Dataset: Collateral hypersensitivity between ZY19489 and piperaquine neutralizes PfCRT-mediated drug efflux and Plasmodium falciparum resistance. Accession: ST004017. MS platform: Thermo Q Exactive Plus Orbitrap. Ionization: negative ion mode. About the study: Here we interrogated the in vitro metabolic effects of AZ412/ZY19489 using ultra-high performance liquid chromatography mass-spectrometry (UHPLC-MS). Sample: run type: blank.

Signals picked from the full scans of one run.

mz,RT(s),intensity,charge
592.433,1184,1.1e5,-
481.292,1184,1.0e5,-
357.229,1184,9.9e4,-
325.203,1184,9.6e4,-
469.329,1184,9.4e4,-
397.235,1184,9.2e4,-
258.171,1184,8.8e4,-
375.229,1184,8.7e4,-
410.274,1184,7.8e4,-
457.401,1184,7.0e4,-
590.418,1184,5.9e4,-
336.218,1185,3.6e5,-
373.235,1185,2.4e5,-
331.180,1185,1.2e5,-
404.263,1185,9.7e4,-
313.221,1185,9.4e4,-
367.225,1185,9.2e4,-
356.264,1185,7.9e4,-
747.565,1185,7.9e4,-
283.239,1185,7.5e4,-
497.396,1185,7.5e4,-
380.292,1185,7.4e4,-
333.227,1185,7.3e4,-
387.250,1185,7.1e4,-
406.279,1185,6.2e4,-
335.211,1185,3.2e5,-
370.216,1185,3.1e5,1
396.240,1185,2.7e5,-
369.312,1185,2.0e5,-
386.255,1185,1.9e5,-
385.227,1185,1.5e5,-
405.259,1185,1.5e5,-
439.267,1185,1.2e5,-
356.317,1185,8.2e4,-
405.240,1185,8.0e4,-
358.216,1185,7.9e4,-
424.355,1185,6.7e4,-
372.195,1185,6.6e4,-
469.292,1185,6.4e4,-
453.261,1185,6.1e4,-
367.233,1185,5.6e4,-
371.255,1186,4.0e5,1
322.239,1186,2.7e5,-
440.264,1186,2.5e5,-
318.229,1186,1.8e5,-
494.397,1186,1.4e5,-
286.239,1186,6.3e4,-
336.255,1186,5.8e4,-
256.228,1186,3.8e5,-
392.209,1186,3.7e5,1
296.223,1186,2.3e5,-
347.234,1186,2.2e5,-
415.355,1186,1.1e5,-
337.208,1186,9.6e4,-
386.211,1186,8.3e4,-
421.235,1186,7.2e4,-
495.308,1186,5.6e4,-
305.209,1187,3.3e5,-
393.349,1187,2.0e5,-
478.318,1187,1.6e5,-
408.324,1187,1.5e5,-
435.270,1187,1.4e5,-
292.205,1187,1.4e5,-
434.273,1187,1.1e5,-
294.219,1187,9.9e4,-
293.224,1187,9.8e4,-
650.992,1187,9.4e4,-
361.227,1187,9.2e4,-
281.187,1187,8.7e4,-
375.242,1187,8.7e4,-
337.222,1187,8.5e4,-
393.248,1187,7.4e4,-
343.213,1187,7.2e4,-
416.302,1187,7.1e4,-
345.276,1187,7.1e4,-
443.349,1187,6.8e4,-
341.209,1187,6.8e4,-
467.276,1187,6.5e4,-
281.249,1187,5.6e4,-
324.182,1187,5.4e4,-
418.261,1187,3.7e5,1
358.239,1187,2.5e5,-
323.271,1187,2.1e5,-
340.228,1187,1.4e5,-
354.239,1187,1.2e5,-
293.196,1187,1.1e5,-
283.203,1187,9.1e4,-
328.169,1187,7.7e4,-
426.298,1187,7.5e4,-
452.266,1187,7.2e4,-
523.339,1187,7.1e4,-
400.271,1187,6.4e4,-
374.198,1187,6.0e4,-
509.396,1187,5.7e4,-
394.216,1188,1.3e5,-
265.145,1188,1.3e5,-
283.111,1188,1.1e5,-
428.266,1188,1.1e5,-
407.269,1188,8.7e4,-
345.240,1188,8.2e4,-
411.259,1188,5.7e4,-
316.169,1189,1.5e5,-
526.496,1189,1.2e5,-
276.197,1189,9.3e4,-
391.225,1189,5.8e4,-
467.265,1189,3.7e5,1
384.240,1189,3.2e5,1
362.282,1189,2.8e5,-
365.197,1189,2.3e5,-
425.266,1189,1.6e5,-
389.245,1189,1.4e5,-
431.313,1189,1.4e5,-
317.245,1189,1.0e5,-
352.269,1189,8.6e4,-
376.233,1189,7.7e4,-
330.184,1190,4.5e5,1
431.221,1190,2.4e5,-
390.229,1190,2.0e5,-
307.203,1190,1.5e5,-
376.213,1190,1.3e5,-
463.282,1190,1.2e5,-
362.245,1190,1.1e5,-
431.292,1190,8.6e4,-
394.271,1190,8.1e4,-
521.360,1190,8.0e4,-
426.342,1190,7.9e4,-
433.218,1190,7.8e4,-
393.229,1190,7.6e4,-
455.422,1190,7.4e4,-
345.219,1190,7.4e4,-
475.318,1190,7.0e4,-
306.185,1190,6.8e4,-
448.271,1190,6.8e4,-
361.214,1190,6.7e4,-
507.308,1190,6.1e4,-
459.203,1190,6.0e4,-
443.313,1190,5.8e4,-
607.506,1190,1.9e5,1
509.360,1190,1.1e5,-
326.295,1190,1.1e5,-
307.155,1190,9.2e4,-
398.274,1190,8.3e4,-
350.282,1190,7.4e4,-
650.476,1190,7.1e4,-
320.200,1190,7.1e4,-
339.237,1190,6.8e4,-
295.155,1190,6.2e4,-
426.287,1190,5.6e4,-
424.290,1190,5.6e4,-
621.522,1191,5.0e5,1
262.145,1191,3.6e5,1
290.176,1191,3.1e5,-
722.558,1191,2.0e5,1
255.197,1191,1.1e5,-
440.321,1191,7.4e4,-
269.224,1191,6.9e4,-
597.522,1191,1.4e5,-
281.176,1191,1.1e5,-
692.559,1191,1.1e5,-
419.256,1191,1.1e5,-
460.324,1191,9.0e4,-
373.227,1191,8.8e4,-
680.596,1191,7.2e4,-
324.182,1191,7.0e4,-
457.402,1192,5.2e5,1
408.310,1192,4.3e5,1
653.621,1192,3.5e5,1
595.506,1192,2.7e5,1
422.295,1192,1.9e5,-
740.511,1192,1.6e5,-
611.538,1192,1.3e5,-
392.317,1192,1.1e5,-
647.538,1192,1.0e5,-
459.327,1192,9.7e4,-
640.527,1192,8.6e4,-
430.338,1192,8.5e4,-
276.054,1192,7.4e4,-
260.045,1192,6.8e4,-
253.217,1192,1.8e5,-
311.187,1192,1.3e5,-
636.532,1192,1.1e5,-
649.554,1192,1.0e5,-
443.386,1192,9.4e4,-
386.328,1192,9.4e4,-
356.317,1192,8.0e4,-
496.412,1192,6.6e4,-
427.318,1193,3.7e5,1
403.274,1193,3.7e5,-
430.293,1193,1.5e5,-
514.372,1193,1.2e5,-
463.337,1193,1.1e5,-
433.357,1193,9.8e4,-
627.533,1193,9.4e4,-
446.347,1193,8.8e4,-
429.334,1193,7.7e4,-
439.354,1194,5.0e5,1
373.271,1194,4.7e5,1
487.301,1194,4.6e5,1
365.245,1194,4.3e5,1
265.181,1194,4.2e5,-
